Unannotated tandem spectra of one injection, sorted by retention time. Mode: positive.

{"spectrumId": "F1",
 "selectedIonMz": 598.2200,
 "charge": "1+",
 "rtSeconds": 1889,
 "mz": [521.176, 373.103, 520.444, 371.107, 372.135, 505.108, 357.169, 447.193, 535.402, 283.107],
 "intensity": [100, 30, 13, 9, 8, 7, 3, 3, 2, 2]}

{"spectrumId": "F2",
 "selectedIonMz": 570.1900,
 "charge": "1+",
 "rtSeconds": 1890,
 "mz": [521.133, 552.439, 373.097, 553.483, 507.288, 371.156, 551.499, 465.500, 372.206, 471.470, 489.455, 525.507, 483.400, 385.303, 449.424, 534.317, 512.509, 226.008],
 "intensity": [100, 25, 23, 22, 21, 17, 7, 6, 6, 5, 5, 5, 4, 3, 3, 2, 2, 2]}

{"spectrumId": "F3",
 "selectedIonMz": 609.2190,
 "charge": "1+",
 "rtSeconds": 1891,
 "mz": [591.445, 355.047, 549.444, 563.488, 268.270, 592.496, 551.406, 565.533, 590.558, 573.548, 421.280, 503.998, 564.389, 479.384, 371.122, 251.208, 511.502, 463.484],
 "intensity": [100, 57, 45, 41, 36, 32, 25, 22, 22, 21, 21, 20, 18, 17, 16, 16, 15, 14]}

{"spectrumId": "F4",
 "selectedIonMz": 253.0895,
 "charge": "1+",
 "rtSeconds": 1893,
 "mz": [235.170, 210.999, 195.033, 59.080, 217.227, 193.019, 169.059, 207.133, 123.085, 179.057, 236.132, 197.171, 175.141, 147.087, 151.186, 225.238, 177.137, 195.846],
 "intensity": [100, 88, 66, 36, 18, 13, 10, 10, 8, 8, 7, 7, 6, 5, 5, 5, 5, 5]}

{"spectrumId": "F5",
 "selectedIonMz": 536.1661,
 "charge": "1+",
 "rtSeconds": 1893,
 "mz": [299.062, 281.051, 149.045, 415.037, 344.976, 359.029, 167.056, 221.084, 223.064, 341.018, 239.095, 326.966, 225.043, 147.066, 503.109],
 "intensity": [100, 74, 55, 45, 24, 16, 12, 12, 10, 10, 7, 6, 4, 3, 2]}

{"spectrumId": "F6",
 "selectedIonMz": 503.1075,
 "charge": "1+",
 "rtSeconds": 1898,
 "mz": [149.045, 299.062, 281.051, 344.977, 415.037, 167.055, 359.029, 221.085, 341.018, 326.966, 239.095, 147.066, 225.042, 399.000],
 "intensity": [100, 80, 59, 45, 42, 23, 20, 19, 13, 13, 11, 7, 2, 2]}

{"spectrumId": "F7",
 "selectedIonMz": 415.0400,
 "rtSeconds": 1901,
 "mz": [326.900, 397.239, 341.037, 370.311, 338.306, 369.371, 351.223, 398.130, 396.350, 327.903, 352.308, 267.185, 312.352, 103.116, 302.231, 337.325, 285.146, 382.982],
 "intensity": [100, 41, 26, 23, 11, 11, 10, 9, 8, 8, 8, 7, 6, 6, 6, 6, 6, 5]}

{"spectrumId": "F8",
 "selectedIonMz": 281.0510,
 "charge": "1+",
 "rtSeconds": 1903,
 "mz": [263.262, 245.206, 221.134, 264.332, 223.019, 239.156, 207.132, 179.119, 235.229, 193.232, 165.198, 153.107, 203.200, 225.231, 185.120, 113.128, 137.148, 150.971],
 "intensity": [100, 25, 22, 13, 12, 7, 7, 6, 5, 5, 5, 5, 4, 4, 4, 4, 3, 3]}

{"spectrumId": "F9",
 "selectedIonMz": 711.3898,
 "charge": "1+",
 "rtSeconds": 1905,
 "mz": [653.390, 693.575, 613.626, 694.626, 571.179, 651.518, 637.567, 548.393, 666.627, 526.600, 349.366, 703.118, 473.408, 505.101, 603.682, 321.349, 583.472, 635.271],
 "intensity": [100, 45, 15, 10, 8, 8, 7, 7, 7, 7, 6, 6, 6, 5, 5, 5, 5, 5]}

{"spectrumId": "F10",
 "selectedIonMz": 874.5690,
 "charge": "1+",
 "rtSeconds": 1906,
 "mz": [689.672, 856.647, 800.651, 756.639, 787.611, 857.403, 824.743, 838.879, 839.656, 691.615, 744.666, 838.266, 587.387, 777.062, 614.974, 524.400, 746.601, 347.370],
 "intensity": [100, 74, 24, 18, 15, 14, 13, 10, 9, 9, 9, 8, 7, 7, 7, 6, 6, 6]}

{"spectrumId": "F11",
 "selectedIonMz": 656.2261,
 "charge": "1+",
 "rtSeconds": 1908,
 "mz": [371.051, 593.095, 355.021, 445.097, 222.933, 638.620, 206.997, 297.029, 639.495, 503.128, 449.251, 429.142, 611.052, 450.231, 577.247, 431.148, 448.234, 341.111],
 "intensity": [100, 49, 36, 32, 22, 9, 8, 7, 7, 6, 5, 5, 4, 4, 4, 4, 3, 3]}

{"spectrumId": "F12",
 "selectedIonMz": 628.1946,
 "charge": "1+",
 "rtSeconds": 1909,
 "mz": [341.271, 610.616, 611.540, 371.089, 593.284, 583.636, 547.566, 342.349, 570.311, 565.667, 565.016, 592.459, 582.941, 505.429, 355.160, 223.081, 523.331, 429.312],
 "intensity": [100, 69, 50, 35, 32, 30, 26, 24, 19, 19, 17, 16, 16, 16, 15, 14, 13, 13]}

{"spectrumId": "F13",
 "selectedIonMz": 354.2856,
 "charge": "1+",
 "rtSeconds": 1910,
 "mz": [103.059, 175.103, 337.267, 267.022, 309.323],
 "intensity": [100, 72, 30, 17, 5]}

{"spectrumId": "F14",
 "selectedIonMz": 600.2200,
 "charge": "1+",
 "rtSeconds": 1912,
 "mz": [523.168, 373.104, 375.064, 522.285, 374.042, 582.560, 507.205, 583.522, 537.360, 524.196, 555.516, 539.383, 372.188, 359.075, 581.674, 371.130, 357.135, 554.743],
 "intensity": [100, 21, 20, 19, 11, 8, 8, 6, 5, 4, 3, 3, 3, 3, 3, 2, 2, 2]}

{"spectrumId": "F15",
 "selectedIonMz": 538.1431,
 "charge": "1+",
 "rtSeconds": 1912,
 "mz": [301.059, 299.062, 149.045, 417.035, 283.049, 281.051, 104.107, 419.853, 478.865, 300.062, 346.975, 282.051, 361.025, 322.915, 151.042, 344.977, 184.073, 304.904],
 "intensity": [100, 90, 85, 75, 73, 63, 52, 46, 45, 34, 27, 26, 22, 19, 18, 18, 16, 15]}

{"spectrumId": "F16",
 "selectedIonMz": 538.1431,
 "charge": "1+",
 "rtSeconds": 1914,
 "mz": [521.200, 505.120, 520.462, 283.017, 281.028, 493.415, 282.006, 519.532, 477.270, 475.464, 478.941],
 "intensity": [100, 39, 15, 10, 8, 7, 6, 4, 3, 3, 2]}

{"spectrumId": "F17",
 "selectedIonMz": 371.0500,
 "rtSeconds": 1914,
 "mz": [195.036, 116.968, 329.008, 355.070, 310.997, 285.010, 268.950, 371.055, 353.044, 159.015, 192.898, 118.984],
 "intensity": [100, 15, 11, 10, 10, 9, 8, 6, 4, 3, 3, 2]}

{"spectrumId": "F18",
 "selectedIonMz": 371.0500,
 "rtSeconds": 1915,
 "mz": [355.082, 328.979, 259.173, 241.122, 128.989, 147.005, 353.132, 194.992, 294.958, 311.166],
 "intensity": [100, 25, 23, 8, 8, 7, 6, 5, 3, 2]}

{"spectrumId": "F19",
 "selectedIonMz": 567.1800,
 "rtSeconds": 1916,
 "mz": [522.210, 548.525, 549.466, 521.336, 509.116, 507.295, 183.991, 550.397, 482.080, 281.997, 299.088, 409.321, 486.479, 281.182, 300.026, 298.154, 469.459, 222.980],
 "intensity": [100, 76, 71, 36, 21, 19, 16, 16, 15, 14, 11, 10, 9, 9, 9, 9, 8, 8]}

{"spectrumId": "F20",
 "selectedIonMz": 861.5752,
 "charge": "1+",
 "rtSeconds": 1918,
 "mz": [592.248, 787.680, 843.566, 524.313, 648.400, 498.360, 770.567, 219.161, 486.320, 774.598, 676.570, 844.529, 802.585, 468.297, 786.805, 552.388, 630.354, 825.475],
 "intensity": [100, 27, 23, 19, 15, 13, 12, 10, 9, 8, 8, 6, 5, 5, 5, 4, 4, 4]}

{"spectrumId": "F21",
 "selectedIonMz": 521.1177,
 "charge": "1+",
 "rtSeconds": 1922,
 "mz": [281.059, 505.141, 503.229, 223.021, 297.068, 298.972, 502.502, 283.087, 206.999, 504.275, 475.438, 282.071, 366.355, 476.335, 461.373, 489.031, 463.429, 458.357],
 "intensity": [100, 50, 47, 45, 34, 33, 25, 16, 9, 8, 7, 6, 6, 6, 5, 3, 3, 3]}

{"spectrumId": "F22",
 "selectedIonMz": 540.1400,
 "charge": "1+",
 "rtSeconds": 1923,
 "mz": [522.964, 495.471, 477.534, 521.705, 507.151, 480.662, 523.571, 459.429, 340.295, 410.361, 283.161, 406.437, 299.150, 479.497, 437.254, 524.396, 227.283, 223.067],
 "intensity": [100, 20, 12, 11, 10, 9, 9, 8, 7, 6, 6, 5, 5, 4, 4, 4, 3, 3]}

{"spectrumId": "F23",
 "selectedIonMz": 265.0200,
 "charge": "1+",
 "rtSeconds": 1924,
 "mz": [247.229, 149.054, 246.278, 229.147, 237.216, 207.216, 167.129, 205.083, 219.175, 191.098, 177.157, 195.202, 193.247, 95.132, 151.096, 109.113, 223.150, 123.062],
 "intensity": [100, 12, 10, 10, 9, 9, 9, 8, 7, 7, 6, 6, 6, 6, 6, 5, 5, 5]}

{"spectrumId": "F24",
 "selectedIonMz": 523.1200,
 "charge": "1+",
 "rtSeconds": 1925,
 "mz": [505.253, 283.032, 281.009, 504.394, 282.065, 223.033, 299.021, 225.010, 460.385, 301.019, 459.461, 507.191, 506.308, 297.121, 224.058, 298.234, 463.266, 477.475],
 "intensity": [100, 45, 36, 29, 26, 21, 21, 17, 15, 14, 14, 11, 9, 9, 9, 9, 8, 8]}

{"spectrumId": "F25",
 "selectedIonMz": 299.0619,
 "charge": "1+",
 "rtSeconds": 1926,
 "mz": [281.191, 199.072, 280.262, 271.079, 123.117, 231.250, 288.785, 247.246],
 "intensity": [100, 94, 90, 86, 76, 67, 64, 62]}

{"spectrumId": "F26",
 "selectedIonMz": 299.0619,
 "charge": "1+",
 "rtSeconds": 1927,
 "mz": [281.203, 283.147, 239.092, 199.161, 263.312, 253.260, 257.183, 254.277, 211.156, 240.811, 255.075, 177.176, 258.056, 225.202, 125.050, 193.221, 229.277, 280.062],
 "intensity": [100, 71, 27, 22, 18, 18, 12, 11, 9, 7, 7, 6, 6, 6, 6, 6, 5, 4]}

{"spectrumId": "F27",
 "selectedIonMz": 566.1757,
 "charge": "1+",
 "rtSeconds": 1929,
 "mz": [520.960, 548.367, 281.050, 298.907, 296.949, 372.032, 506.245, 503.734, 184.064, 503.124, 521.833, 507.728, 549.330, 455.068, 411.437, 547.405, 223.130, 371.113],
 "intensity": [100, 27, 18, 15, 11, 7, 6, 5, 5, 5, 4, 4, 4, 4, 3, 3, 3, 3]}

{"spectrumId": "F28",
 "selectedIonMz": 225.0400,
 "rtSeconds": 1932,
 "mz": [208.972, 207.080, 183.070, 179.120, 189.067, 141.092, 165.112, 211.044, 151.079, 208.084, 123.078, 197.138, 136.978, 99.131, 83.040, 167.178, 193.108],
 "intensity": [100, 54, 16, 10, 7, 5, 4, 4, 3, 3, 3, 3, 3, 2, 2, 2, 2]}

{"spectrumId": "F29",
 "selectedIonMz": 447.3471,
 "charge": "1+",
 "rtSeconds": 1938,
 "mz": [289.132, 431.082, 141.042, 307.273, 429.403, 99.085, 402.336, 288.085, 357.139, 390.957, 149.020, 387.227, 384.468, 383.425, 401.109, 411.691],
 "intensity": [100, 68, 54, 33, 18, 13, 7, 5, 5, 5, 4, 3, 3, 2, 2, 2]}

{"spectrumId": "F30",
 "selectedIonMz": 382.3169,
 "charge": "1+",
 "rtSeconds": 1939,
 "mz": [103.038, 175.051, 364.257, 337.177, 365.259, 322.184, 338.397, 373.790, 346.389, 324.952, 231.972, 319.186, 336.021],
 "intensity": [100, 45, 29, 19, 12, 5, 3, 3, 3, 3, 2, 2, 2]}

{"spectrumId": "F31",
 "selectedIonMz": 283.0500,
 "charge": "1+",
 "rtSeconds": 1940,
 "mz": [265.217, 267.064, 247.309, 266.127, 227.082, 223.149, 237.276, 209.123, 225.138, 241.217, 199.178, 151.155, 191.126, 133.128, 195.211, 185.074, 242.144, 177.129],
 "intensity": [100, 46, 26, 14, 13, 8, 7, 6, 5, 5, 5, 5, 4, 4, 4, 4, 4, 3]}

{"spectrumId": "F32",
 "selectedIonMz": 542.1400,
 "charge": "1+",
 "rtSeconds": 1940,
 "mz": [243.017, 271.048, 100.113, 101.957, 109.102, 316.948, 416.319, 414.503, 359.827, 459.208, 109.076, 150.958, 212.181],
 "intensity": [100, 65, 44, 42, 41, 40, 39, 36, 35, 34, 34, 33, 29]}

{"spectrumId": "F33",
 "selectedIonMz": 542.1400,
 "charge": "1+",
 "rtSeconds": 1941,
 "mz": [524.633, 525.431, 507.432, 479.430, 523.727, 497.297, 495.370, 461.442, 465.540, 506.260, 410.369, 482.219, 478.581, 443.412, 484.414, 407.306, 498.589, 486.394],
 "intensity": [100, 94, 63, 52, 42, 41, 33, 29, 16, 13, 13, 11, 9, 9, 8, 8, 7, 7]}

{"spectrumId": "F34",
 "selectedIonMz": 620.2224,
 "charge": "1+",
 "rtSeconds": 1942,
 "mz": [602.507, 603.346, 564.212, 601.580, 420.339, 555.233, 575.546, 585.372, 386.778, 557.359, 560.470, 518.311, 563.166, 584.453, 195.034, 433.151, 431.299, 559.795],
 "intensity": [100, 94, 41, 40, 32, 28, 26, 20, 19, 19, 19, 15, 14, 13, 13, 12, 12, 11]}

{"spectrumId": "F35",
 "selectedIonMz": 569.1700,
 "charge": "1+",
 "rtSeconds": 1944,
 "mz": [523.895, 551.341, 481.299, 524.616, 511.346, 560.052, 509.361, 451.128, 482.355, 552.651, 506.365, 497.831, 464.387, 505.392, 299.200, 300.026, 520.186, 452.409],
 "intensity": [100, 34, 28, 23, 22, 22, 19, 15, 15, 14, 14, 13, 12, 12, 11, 11, 10, 10]}

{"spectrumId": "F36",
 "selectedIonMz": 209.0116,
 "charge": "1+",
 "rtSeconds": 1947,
 "mz": [192.937, 191.135, 135.098, 149.057, 193.775, 167.069, 163.105, 181.088, 173.115, 192.176, 153.202, 151.119, 121.098, 167.993, 147.023, 113.053],
 "intensity": [100, 95, 16, 12, 11, 11, 11, 9, 8, 7, 7, 6, 5, 3, 3, 3]}

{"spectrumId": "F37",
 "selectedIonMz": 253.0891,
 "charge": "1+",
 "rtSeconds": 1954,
 "mz": [235.143, 210.961, 194.967, 217.157, 192.969, 197.096, 236.221, 225.239, 151.198, 179.146, 125.135, 169.070, 189.191, 141.110, 233.267, 155.089, 185.001, 175.028],
 "intensity": [100, 67, 62, 19, 16, 10, 5, 5, 5, 5, 4, 4, 4, 3, 3, 3, 3, 3]}

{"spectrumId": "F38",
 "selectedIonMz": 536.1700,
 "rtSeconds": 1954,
 "mz": [299.062, 281.051, 415.037, 149.045, 359.029, 344.976, 167.055, 341.018, 221.084, 223.063, 503.108, 239.095, 326.966, 147.066, 476.871, 225.043],
 "intensity": [100, 77, 58, 43, 16, 14, 11, 11, 11, 10, 8, 6, 3, 3, 3, 2]}

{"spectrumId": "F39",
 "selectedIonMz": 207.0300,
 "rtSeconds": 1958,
 "mz": [125.071, 207.032, 164.930, 189.128, 149.096, 109.102],
 "intensity": [100, 29, 8, 2, 2, 2]}

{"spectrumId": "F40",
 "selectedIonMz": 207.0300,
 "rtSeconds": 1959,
 "mz": [189.150, 125.031, 151.118, 193.068, 149.113, 133.137, 204.016, 137.140, 166.022, 165.200, 194.049, 147.091, 171.186, 121.043, 163.197, 81.067, 135.008, 179.175],
 "intensity": [100, 17, 17, 13, 13, 12, 12, 11, 10, 7, 7, 5, 5, 5, 5, 5, 5, 4]}

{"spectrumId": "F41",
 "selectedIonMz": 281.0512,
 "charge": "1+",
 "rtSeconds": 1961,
 "mz": [263.308, 245.195, 221.188, 193.190, 235.264, 253.319, 239.123, 175.110, 206.104, 157.192, 223.112, 237.289, 182.953, 222.080, 122.987, 133.062, 165.182, 171.096],
 "intensity": [100, 36, 24, 10, 10, 6, 5, 5, 5, 5, 5, 4, 4, 4, 4, 3, 3, 3]}

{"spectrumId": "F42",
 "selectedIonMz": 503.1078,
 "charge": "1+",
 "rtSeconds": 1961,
 "mz": [149.045, 299.062, 281.051, 344.976, 415.037, 167.055, 359.029, 221.084, 239.095, 341.017, 326.965, 236.092, 147.066, 100.113, 347.981],
 "intensity": [100, 99, 78, 45, 40, 24, 21, 19, 12, 12, 11, 5, 4, 3, 2]}

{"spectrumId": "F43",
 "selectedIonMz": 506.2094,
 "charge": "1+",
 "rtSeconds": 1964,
 "mz": [489.994, 461.385, 371.060, 488.427, 419.217, 283.033, 284.045, 282.057, 487.592, 281.119, 417.977, 155.080, 443.409, 401.886, 446.542, 447.790, 417.155, 407.091],
 "intensity": [100, 92, 42, 40, 37, 31, 29, 27, 24, 23, 19, 12, 9, 8, 8, 7, 7, 7]}

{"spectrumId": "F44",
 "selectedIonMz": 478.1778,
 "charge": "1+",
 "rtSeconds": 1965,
 "mz": [433.370, 460.344, 371.051, 461.310, 415.271, 348.210, 418.396, 379.252, 237.083, 169.098, 420.135, 432.349, 109.111, 381.234, 115.153, 113.102, 404.315, 123.112],
 "intensity": [100, 69, 39, 35, 21, 11, 9, 9, 8, 8, 7, 7, 7, 6, 6, 6, 6, 6]}

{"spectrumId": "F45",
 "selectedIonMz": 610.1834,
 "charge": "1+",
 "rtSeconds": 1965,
 "mz": [285.010, 355.070, 221.084, 149.045, 299.062, 281.052, 400.985, 239.095, 344.976, 418.996, 167.055, 266.999, 415.037, 225.043, 268.978, 326.968, 373.084, 339.039],
 "intensity": [100, 86, 59, 45, 43, 32, 28, 26, 17, 15, 12, 11, 7, 6, 4, 3, 2, 2]}

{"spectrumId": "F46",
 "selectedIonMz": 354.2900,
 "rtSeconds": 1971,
 "mz": [103.044, 175.062, 337.234, 266.947, 336.340, 309.305],
 "intensity": [100, 71, 35, 18, 11, 3]}

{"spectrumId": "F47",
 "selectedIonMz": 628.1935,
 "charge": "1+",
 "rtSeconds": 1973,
 "mz": [341.271, 611.481, 610.529, 565.504, 342.255, 564.725, 609.723, 583.355, 371.069, 593.288, 547.432, 572.502, 507.243, 489.145, 445.152, 223.059, 505.122, 355.207],
 "intensity": [100, 77, 58, 50, 41, 33, 32, 30, 24, 24, 24, 22, 18, 18, 17, 16, 16, 15]}

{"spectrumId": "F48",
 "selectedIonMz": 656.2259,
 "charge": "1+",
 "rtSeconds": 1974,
 "mz": [371.090, 445.114, 355.052, 593.200, 222.994, 638.410, 431.105, 449.294, 639.487, 429.182, 571.297, 610.883, 578.864, 281.095, 450.292, 515.484, 420.298, 575.455],
 "intensity": [100, 41, 36, 34, 23, 14, 7, 7, 7, 6, 5, 5, 5, 5, 5, 4, 4, 4]}

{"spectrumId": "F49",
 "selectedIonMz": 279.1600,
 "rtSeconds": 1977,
 "mz": [204.981, 261.167, 148.990, 167.074, 262.142, 219.180, 165.090, 233.177, 195.243, 209.073, 237.189],
 "intensity": [100, 37, 21, 8, 4, 4, 3, 3, 2, 2, 2]}

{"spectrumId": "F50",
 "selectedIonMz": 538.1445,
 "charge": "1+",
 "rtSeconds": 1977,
 "mz": [104.107, 299.062, 301.060, 281.051, 149.045, 419.853, 283.049, 417.035, 223.064, 478.865, 282.050, 151.042, 225.044, 346.972, 361.025, 184.073, 304.901, 300.064],
 "intensity": [100, 55, 54, 52, 48, 45, 45, 44, 32, 27, 22, 16, 14, 13, 13, 11, 11, 11]}

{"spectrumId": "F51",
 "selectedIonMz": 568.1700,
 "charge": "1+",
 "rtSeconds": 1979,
 "mz": [523.311, 505.520, 481.220, 463.282, 550.542, 549.799, 551.433, 504.870, 552.242, 487.498, 506.545, 520.245, 524.376, 296.973, 427.369, 483.241, 525.453, 425.465],
 "intensity": [100, 45, 29, 29, 21, 16, 12, 9, 7, 6, 4, 4, 4, 3, 3, 3, 3, 3]}

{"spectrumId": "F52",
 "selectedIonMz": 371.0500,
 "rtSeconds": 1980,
 "mz": [195.036, 116.968, 329.008, 310.997, 355.070, 285.010, 268.950, 371.055, 353.044, 159.015, 192.898],
 "intensity": [100, 15, 11, 10, 9, 8, 8, 6, 4, 3, 2]}

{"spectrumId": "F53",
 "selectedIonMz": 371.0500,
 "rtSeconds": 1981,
 "mz": [355.059, 328.942, 259.110, 195.001, 128.985, 353.181, 241.052, 294.938, 146.953, 310.839, 325.275],
 "intensity": [100, 28, 14, 7, 6, 5, 4, 4, 3, 3, 2]}

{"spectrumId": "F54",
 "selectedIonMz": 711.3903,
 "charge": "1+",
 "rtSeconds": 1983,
 "mz": [653.371, 693.519, 613.702, 651.371, 666.512, 626.463, 635.697, 571.472, 587.513, 572.689, 511.444, 427.226, 581.272, 638.373, 530.534, 675.756, 648.455, 694.537],
 "intensity": [100, 16, 12, 5, 5, 5, 5, 4, 4, 3, 3, 3, 3, 3, 2, 2, 2, 2]}

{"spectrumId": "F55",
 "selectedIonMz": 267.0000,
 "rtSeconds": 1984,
 "mz": [249.129, 211.041, 231.140, 169.035, 248.185, 209.149, 155.117, 250.126, 239.228, 123.061, 225.091, 207.038, 193.081, 210.140, 189.207, 151.073, 221.204, 203.216],
 "intensity": [100, 27, 23, 15, 12, 11, 11, 10, 8, 8, 7, 6, 5, 5, 5, 4, 4, 4]}

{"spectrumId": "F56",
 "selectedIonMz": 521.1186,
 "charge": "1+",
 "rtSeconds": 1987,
 "mz": [280.972, 503.286, 502.500, 223.021, 299.013, 297.107, 476.406, 475.370, 505.197, 504.311, 461.427, 463.110, 458.407, 207.092, 464.217, 459.672, 366.406, 417.183],
 "intensity": [100, 93, 49, 46, 35, 26, 19, 19, 17, 16, 15, 9, 8, 6, 6, 5, 5, 5]}

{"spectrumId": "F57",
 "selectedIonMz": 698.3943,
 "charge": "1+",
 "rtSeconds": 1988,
 "mz": [680.634, 635.517, 638.429, 681.406, 600.549, 640.545, 369.018, 221.034, 617.504, 517.346, 653.705, 283.163, 295.082, 641.374, 460.984, 359.263, 662.661, 412.397],
 "intensity": [100, 37, 36, 32, 31, 30, 27, 24, 23, 16, 16, 16, 15, 15, 13, 13, 13, 12]}

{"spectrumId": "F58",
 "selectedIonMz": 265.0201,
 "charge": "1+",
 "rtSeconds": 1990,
 "mz": [247.170, 205.141, 248.130, 229.279, 207.130, 219.168, 237.163, 149.015, 189.192, 223.195, 109.059, 187.105, 177.140, 191.181, 123.082, 137.123, 167.184, 127.121],
 "intensity": [100, 19, 13, 13, 12, 10, 9, 8, 8, 7, 6, 6, 5, 5, 5, 5, 5, 5]}

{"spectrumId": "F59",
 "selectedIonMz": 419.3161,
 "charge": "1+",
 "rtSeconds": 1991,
 "mz": [275.131, 127.067, 401.303, 293.159, 148.999, 374.292, 265.250, 345.262, 261.053, 361.148, 279.198, 402.199, 356.278, 377.165, 331.160, 383.187, 319.272, 113.140],
 "intensity": [100, 71, 54, 31, 16, 13, 13, 10, 8, 7, 7, 7, 7, 6, 5, 5, 4, 4]}

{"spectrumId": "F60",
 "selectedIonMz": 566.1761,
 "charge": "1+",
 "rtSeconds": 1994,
 "mz": [521.105, 548.560, 547.917, 549.412, 520.239, 372.080, 299.034, 281.011, 521.725, 371.136, 296.994, 503.191, 223.037, 505.885, 507.391, 369.392, 481.142, 478.108],
 "intensity": [100, 87, 66, 41, 33, 33, 26, 26, 22, 20, 19, 18, 16, 15, 15, 14, 13, 12]}

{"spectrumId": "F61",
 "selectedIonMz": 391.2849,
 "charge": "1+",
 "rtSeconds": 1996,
 "mz": [279.078, 148.952, 113.042, 260.971, 166.950, 373.227],
 "intensity": [100, 100, 34, 26, 21, 7]}

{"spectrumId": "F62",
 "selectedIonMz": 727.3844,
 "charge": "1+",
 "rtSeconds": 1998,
 "mz": [629.613, 669.431, 607.615, 654.478, 709.554, 671.473, 653.524, 667.193, 710.501, 613.435, 597.574],
 "intensity": [100, 72, 25, 22, 19, 7, 6, 3, 2, 2, 2]}

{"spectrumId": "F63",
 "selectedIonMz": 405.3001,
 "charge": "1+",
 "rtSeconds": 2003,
 "mz": [247.166, 289.078, 148.939, 275.094, 141.066, 387.201, 261.052, 127.142, 342.077, 113.103, 293.247, 265.246, 279.298, 360.268, 307.249, 388.193, 345.298, 317.283],
 "intensity": [100, 75, 74, 47, 47, 42, 39, 18, 17, 12, 11, 11, 9, 8, 7, 7, 6, 6]}

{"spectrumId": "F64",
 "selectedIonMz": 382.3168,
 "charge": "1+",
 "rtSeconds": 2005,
 "mz": [103.076, 382.317, 365.882, 260.745, 168.180, 149.973, 337.862, 273.139, 189.218],
 "intensity": [100, 11, 4, 4, 4, 4, 4, 4, 4]}

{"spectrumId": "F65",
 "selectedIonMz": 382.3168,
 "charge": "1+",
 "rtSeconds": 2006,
 "mz": [103.000, 174.992, 364.229, 337.258, 365.231, 322.935, 321.836, 325.198, 283.107, 347.242, 324.251, 319.285, 118.946, 338.113, 253.266, 212.136, 346.118, 342.160],
 "intensity": [100, 43, 40, 24, 14, 7, 6, 5, 4, 4, 3, 3, 3, 3, 3, 2, 2, 2]}

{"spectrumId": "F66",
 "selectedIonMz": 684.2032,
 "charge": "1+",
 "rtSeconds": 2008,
 "mz": [359.029, 341.018, 355.069, 221.084, 225.043, 149.045, 429.090, 285.010, 239.095, 299.062, 400.984, 281.052, 167.056, 223.064, 418.995, 475.001, 415.040, 324.987],
 "intensity": [100, 59, 58, 34, 33, 27, 26, 18, 17, 16, 13, 11, 6, 6, 6, 5, 4, 4]}

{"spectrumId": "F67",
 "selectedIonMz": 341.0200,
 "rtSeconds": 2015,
 "mz": [281.235, 323.265, 299.324, 305.207, 285.113, 325.048, 266.926, 326.112, 324.302, 295.274, 263.143, 209.141, 225.051, 111.132, 296.163, 193.175, 239.127, 211.081],
 "intensity": [100, 70, 44, 37, 34, 32, 32, 22, 20, 17, 16, 14, 13, 13, 13, 11, 10, 10]}

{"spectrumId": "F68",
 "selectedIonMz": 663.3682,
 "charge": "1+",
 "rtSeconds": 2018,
 "mz": [605.350, 607.480, 645.403, 551.366, 603.014, 646.439, 589.423, 531.539, 565.682, 633.584, 469.075, 654.515, 547.360, 609.396, 644.214, 577.870, 618.458, 575.607],
 "intensity": [100, 48, 26, 11, 7, 5, 4, 4, 4, 4, 4, 4, 3, 3, 3, 3, 3, 3]}

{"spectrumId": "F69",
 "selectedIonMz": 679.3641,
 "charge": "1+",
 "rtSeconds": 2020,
 "mz": [621.224, 606.329, 661.615, 184.079, 619.254, 660.758, 662.573, 605.509, 634.758, 643.453, 623.395, 615.710, 494.480, 265.171, 391.093, 635.407, 670.549, 644.518],
 "intensity": [100, 77, 74, 67, 49, 38, 31, 28, 21, 18, 14, 11, 10, 10, 10, 10, 9, 9]}

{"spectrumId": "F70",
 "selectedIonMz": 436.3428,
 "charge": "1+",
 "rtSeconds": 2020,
 "mz": [100.112, 149.023, 98.984, 251.049, 153.057, 113.858, 106.858, 111.082, 228.028, 219.105, 305.197, 177.058, 269.736],
 "intensity": [100, 37, 32, 7, 6, 5, 5, 5, 4, 4, 4, 4, 4]}

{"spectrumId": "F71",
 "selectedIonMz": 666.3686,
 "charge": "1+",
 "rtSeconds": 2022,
 "mz": [621.311, 509.186, 622.314, 565.249, 335.178, 279.115, 453.123, 271.206, 433.155, 510.189, 223.052, 215.143, 566.252],
 "intensity": [100, 44, 21, 14, 11, 10, 10, 8, 7, 7, 5, 4, 3]}

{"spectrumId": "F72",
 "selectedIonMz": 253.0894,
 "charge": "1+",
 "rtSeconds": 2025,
 "mz": [210.988, 235.158, 195.015, 217.117, 193.065, 207.233, 235.761, 197.186, 179.124, 151.123, 97.060, 111.137, 177.134, 174.981, 168.988, 161.160, 234.229, 198.180],
 "intensity": [100, 88, 66, 36, 22, 15, 13, 11, 10, 9, 6, 6, 6, 6, 5, 5, 4, 4]}

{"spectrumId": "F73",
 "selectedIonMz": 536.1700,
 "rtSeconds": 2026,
 "mz": [299.062, 281.051, 415.037, 149.045, 359.029, 344.977, 167.056, 221.084, 223.064, 341.018, 503.107, 239.095, 326.966, 147.066, 225.043, 476.871, 297.083],
 "intensity": [100, 73, 57, 47, 15, 15, 11, 10, 10, 8, 8, 6, 5, 3, 3, 3, 3]}

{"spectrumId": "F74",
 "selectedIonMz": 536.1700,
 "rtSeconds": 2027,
 "mz": [519.081, 503.112, 281.054, 519.738, 517.833, 491.208],
 "intensity": [100, 39, 25, 4, 3, 2]}

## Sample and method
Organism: Mus musculus
Instrument: LTQ Orbitrap Velos
Material: lung
Time: 4 days
Method: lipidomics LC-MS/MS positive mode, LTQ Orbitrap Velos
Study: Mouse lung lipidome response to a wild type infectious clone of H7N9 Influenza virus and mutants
